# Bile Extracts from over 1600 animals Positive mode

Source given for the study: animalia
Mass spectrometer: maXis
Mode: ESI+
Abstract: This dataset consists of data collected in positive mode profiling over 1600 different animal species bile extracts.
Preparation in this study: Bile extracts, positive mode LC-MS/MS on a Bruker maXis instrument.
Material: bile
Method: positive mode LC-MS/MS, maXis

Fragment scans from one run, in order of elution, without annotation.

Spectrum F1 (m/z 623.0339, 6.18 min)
m/z 184.076|162,331.952|166,393.970|237,413.981|171,455.983|213,475.989|217,477.988|332,540.007|1000,558.023|351,623.031|985

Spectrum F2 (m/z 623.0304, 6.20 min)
m/z 331.956|145,393.971|251,415.971|170,455.987|198,475.991|177,477.987|409,540.006|970,541.011|149,558.015|277,623.031|1000

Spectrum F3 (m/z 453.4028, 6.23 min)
m/z 111.096|83,129.103|327,144.104|1000,145.105|95,161.126|206,172.107|409,184.073|411,280.300|82,438.365|93,453.407|373

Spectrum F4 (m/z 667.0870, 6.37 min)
m/z 184.074|447,471.289|56,477.977|73,539.971|80,540.001|117,621.883|62,621.956|158,622.027|1000,622.980|51,623.032|170

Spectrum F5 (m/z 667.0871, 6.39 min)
m/z 184.042|70,184.077|348,385.240|56,530.311|54,539.887|52,539.995|78,621.894|75,622.030|1000,622.961|52,623.020|165

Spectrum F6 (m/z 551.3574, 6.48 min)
m/z 104.110|75,184.076|1000,185.079|58,258.114|86,259.116|53,399.314|60,465.239|49,475.331|78,549.293|48,551.352|863

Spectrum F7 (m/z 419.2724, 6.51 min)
m/z 107.090|101,126.069|94,165.057|79,184.075|407,354.292|110,360.334|83,386.316|92,388.302|129,417.374|87,419.272|1000

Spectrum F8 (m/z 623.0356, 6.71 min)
m/z 184.076|251,393.968|250,413.969|134,415.973|212,455.988|228,475.993|246,477.989|470,540.005|1000,558.019|379,623.033|970

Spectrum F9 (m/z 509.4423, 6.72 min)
m/z 104.111|346,112.091|132,125.000|141,130.085|210,172.113|998,184.077|717,450.359|126,450.401|263,492.411|218,509.442|1000

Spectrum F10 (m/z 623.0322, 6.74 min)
m/z 184.074|144,393.968|248,413.977|174,415.973|158,455.987|233,475.991|219,477.991|407,540.006|1000,558.019|343,623.032|724

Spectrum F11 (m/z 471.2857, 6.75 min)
m/z 158.050|544,184.076|483,213.099|356,231.079|457,239.081|890,241.096|332,257.094|310,285.086|1000,286.091|323,303.095|311

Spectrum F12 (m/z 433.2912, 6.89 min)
m/z 124.999|98,184.073|114,229.115|98,341.176|121,369.237|1000,370.241|298,401.241|191,401.276|134,402.260|112,433.286|258

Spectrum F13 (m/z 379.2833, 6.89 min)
m/z 125.005|85,149.135|66,165.088|89,177.126|71,184.074|1000,185.081|84,209.157|151,347.252|172,377.264|80,379.278|279

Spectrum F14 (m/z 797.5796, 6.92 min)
m/z 146.984|38,184.075|625,347.197|91,614.387|54,614.512|1000,615.515|376,616.516|84,738.510|67,739.514|40,797.581|290

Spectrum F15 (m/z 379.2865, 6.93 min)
m/z 107.088|47,124.998|71,147.121|41,177.129|49,184.075|1000,185.077|95,209.152|43,290.240|45,347.253|135,379.285|92

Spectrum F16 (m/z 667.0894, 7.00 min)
m/z 116.998|33,149.090|37,159.076|32,184.075|305,219.086|32,337.272|36,347.196|47,539.995|34,622.030|1000,623.023|126

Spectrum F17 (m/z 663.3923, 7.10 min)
m/z 168.968|29,184.074|178,337.269|254,339.274|32,343.189|1000,344.196|192,345.190|71,349.213|89,373.212|23,622.028|114

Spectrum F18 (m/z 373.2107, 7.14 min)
m/z 119.097|142,133.106|171,135.116|141,147.119|403,149.138|111,159.114|124,161.133|164,175.150|185,184.073|121,373.211|1000

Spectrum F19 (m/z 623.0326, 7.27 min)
m/z 393.973|175,413.975|141,415.968|132,455.986|155,475.995|202,477.989|340,540.004|1000,541.010|122,558.015|272,623.029|707

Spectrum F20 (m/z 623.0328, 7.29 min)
m/z 331.951|190,393.971|245,413.976|173,415.974|177,455.983|201,475.994|223,477.989|430,540.009|934,558.018|364,623.035|1000

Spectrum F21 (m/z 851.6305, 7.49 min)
m/z 184.075|917,185.080|64,667.486|79,668.559|1000,669.563|478,670.562|107,792.560|155,792.635|68,793.561|78,851.628|265

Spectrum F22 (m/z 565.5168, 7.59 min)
m/z 104.109|236,107.091|213,121.104|281,135.118|582,149.135|479,184.071|303,247.242|570,248.249|259,265.254|1000,266.257|246

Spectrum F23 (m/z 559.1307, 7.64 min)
m/z 184.070|118,202.051|52,223.062|63,224.069|46,285.027|64,301.063|51,357.074|40,499.302|55,557.373|45,559.132|1000

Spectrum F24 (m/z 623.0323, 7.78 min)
m/z 331.957|148,393.966|222,415.974|174,455.984|151,475.997|134,477.991|339,540.005|1000,541.006|120,558.018|329,623.037|784

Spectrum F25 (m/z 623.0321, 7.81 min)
m/z 331.957|209,393.967|305,415.969|156,455.988|260,475.996|265,477.988|615,540.005|1000,541.017|165,558.020|365,623.033|996

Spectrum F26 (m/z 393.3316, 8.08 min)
m/z 149.032|95,182.090|61,184.077|137,359.321|51,393.326|1000

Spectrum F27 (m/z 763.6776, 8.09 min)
m/z 184.073|173,393.223|33,393.331|1000,394.336|237,395.341|35

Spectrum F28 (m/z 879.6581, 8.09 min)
m/z 184.074|199,185.079|45,696.588|1000,697.593|480,698.548|50,698.600|148,820.564|141,821.549|46,821.596|84,879.657|263

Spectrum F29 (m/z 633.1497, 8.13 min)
m/z 158.967|30,224.066|40,226.959|35,283.156|48,285.007|35,300.055|50,320.186|29,355.065|31,357.069|29,633.150|1000

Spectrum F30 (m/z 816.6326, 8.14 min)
m/z 104.110|263,132.104|72,178.108|27,184.074|1000,185.078|84,816.636|514

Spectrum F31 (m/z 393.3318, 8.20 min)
m/z 125.005|50,149.026|1000,150.025|112,167.039|108,184.071|91,205.126|41

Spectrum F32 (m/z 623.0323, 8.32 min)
m/z 331.950|143,393.972|195,413.982|133,415.974|211,455.991|260,475.991|239,477.983|240,540.009|1000,558.009|447,623.034|813

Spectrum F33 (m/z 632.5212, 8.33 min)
m/z 95.083|62,158.963|101,184.076|122,216.081|58,226.942|228,545.348|74,614.507|177,615.474|73,630.499|125,632.521|1000

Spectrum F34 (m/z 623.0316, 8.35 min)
m/z 331.953|163,393.974|204,413.974|153,415.962|147,455.976|212,475.989|302,477.978|325,540.003|1000,558.021|403,623.029|859

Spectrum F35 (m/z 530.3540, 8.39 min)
m/z 132.967|25,149.135|28,155.078|26,200.949|87,399.336|28,486.364|25,528.478|26,530.357|1000

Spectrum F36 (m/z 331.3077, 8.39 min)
m/z 110.090|72,122.087|59,123.094|192,135.082|52,139.086|47,149.109|108,178.147|47,191.158|77,289.276|45,331.309|1000

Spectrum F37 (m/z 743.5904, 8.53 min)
m/z 104.107|54,184.074|521,200.956|81,351.221|53,383.175|49,383.287|1000,384.292|269,407.310|47,608.335|51,741.429|53

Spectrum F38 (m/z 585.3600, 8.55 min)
m/z 144.994|821,146.000|73,146.993|100,217.016|1000,218.021|100,383.289|285,513.340|119,514.323|71,582.573|60,585.361|176

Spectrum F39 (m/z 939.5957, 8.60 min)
m/z 184.074|18,200.953|11,216.925|8,219.178|9,305.978|10,383.285|12,491.391|8,937.523|15,937.576|34,939.596|1000

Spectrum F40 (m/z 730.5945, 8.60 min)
m/z 184.072|84,226.951|29,320.874|17,321.070|16,354.282|16,405.269|17,662.541|18,728.509|26,728.574|31,730.594|1000

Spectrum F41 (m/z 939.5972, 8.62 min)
m/z 184.076|62,200.959|39,226.936|36,226.955|34,336.927|51,383.291|50,695.570|39,937.550|61,937.589|82,939.594|1000

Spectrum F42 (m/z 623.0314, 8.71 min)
m/z 331.961|167,393.970|167,413.968|172,455.993|168,476.000|214,477.991|426,540.004|944,541.008|164,558.005|210,623.025|1000

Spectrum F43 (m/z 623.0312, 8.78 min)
m/z 226.951|320,269.936|215,351.955|154,393.966|249,455.991|316,476.001|300,477.997|399,540.006|1000,558.018|361,623.030|872

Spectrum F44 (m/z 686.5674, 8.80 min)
m/z 135.005|43,147.123|41,158.969|69,184.071|90,200.940|57,226.956|99,668.572|85,669.592|60,684.557|143,686.570|1000

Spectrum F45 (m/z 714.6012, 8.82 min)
m/z 158.970|26,200.957|48,216.913|22,226.954|32,310.915|21,313.174|19,647.510|21,696.581|36,712.577|18,714.600|1000

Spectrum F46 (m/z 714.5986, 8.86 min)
m/z 184.075|35,200.953|16,218.917|16,310.922|22,374.180|16,577.295|22,696.579|16,712.550|22,712.593|21,714.599|1000

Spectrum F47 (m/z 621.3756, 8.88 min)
m/z 263.199|135,313.178|1000,314.180|150,540.007|204,553.315|97,553.386|901,554.392|261,555.399|115,558.021|108,619.451|196

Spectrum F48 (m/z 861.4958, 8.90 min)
m/z 184.075|735,185.077|80,186.076|27,200.949|53,437.199|27,521.265|37,521.307|33,553.399|36,682.579|37,861.495|1000

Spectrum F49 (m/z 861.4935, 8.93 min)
m/z 158.968|22,184.017|19,184.075|695,185.082|80,186.077|19,208.063|20,462.241|19,730.581|28,859.482|24,861.495|1000

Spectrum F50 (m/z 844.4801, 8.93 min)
m/z 184.072|95,211.995|35,542.111|40,542.251|1000,543.153|30,543.249|235,544.252|61,760.552|55,761.513|32,844.476|940

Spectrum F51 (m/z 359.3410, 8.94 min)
m/z 102.097|69,123.086|73,135.094|97,149.107|68,163.125|82,233.204|53,282.135|48,340.351|58,344.304|85,359.341|1000

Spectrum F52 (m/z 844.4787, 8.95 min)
m/z 184.075|97,211.999|34,226.951|21,542.253|1000,543.255|290,544.255|101,545.253|20,844.479|883

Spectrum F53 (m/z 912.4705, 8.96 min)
m/z 226.953|79,336.916|44,542.165|51,542.253|399,543.252|139,844.482|1000,845.313|32,845.486|538,846.483|185,847.483|67

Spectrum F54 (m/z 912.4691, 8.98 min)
m/z 158.965|39,226.952|47,542.248|334,543.268|148,544.242|43,844.366|118,844.483|1000,845.484|499,846.478|175,847.476|57

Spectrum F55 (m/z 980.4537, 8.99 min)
m/z 158.967|131,226.951|103,542.158|70,542.244|233,543.260|153,553.381|76,844.480|1000,845.477|646,846.440|125,846.486|169

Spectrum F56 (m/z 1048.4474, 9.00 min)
m/z 200.949|148,216.921|85,226.952|289,370.933|78,542.220|88,543.230|88,844.481|1000,845.376|187,845.477|591,846.484|164

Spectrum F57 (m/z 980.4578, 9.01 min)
m/z 226.954|195,336.918|74,542.253|277,543.256|86,844.371|167,844.479|1000,845.491|545,846.411|73,846.491|303,847.468|103

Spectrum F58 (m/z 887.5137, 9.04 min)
m/z 184.065|32,216.901|35,216.926|34,221.107|26,226.956|69,270.968|32,320.874|26,378.930|27,767.541|35,887.511|1000

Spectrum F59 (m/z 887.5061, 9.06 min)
m/z 142.942|52,184.074|101,200.951|85,226.946|69,226.970|38,294.913|28,336.940|42,633.500|36,768.575|29,887.513|1000

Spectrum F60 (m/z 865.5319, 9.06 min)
m/z 184.076|183,226.947|140,559.274|148,767.519|195,767.570|163,768.552|125,785.571|1000,786.571|371,787.579|175,861.475|107
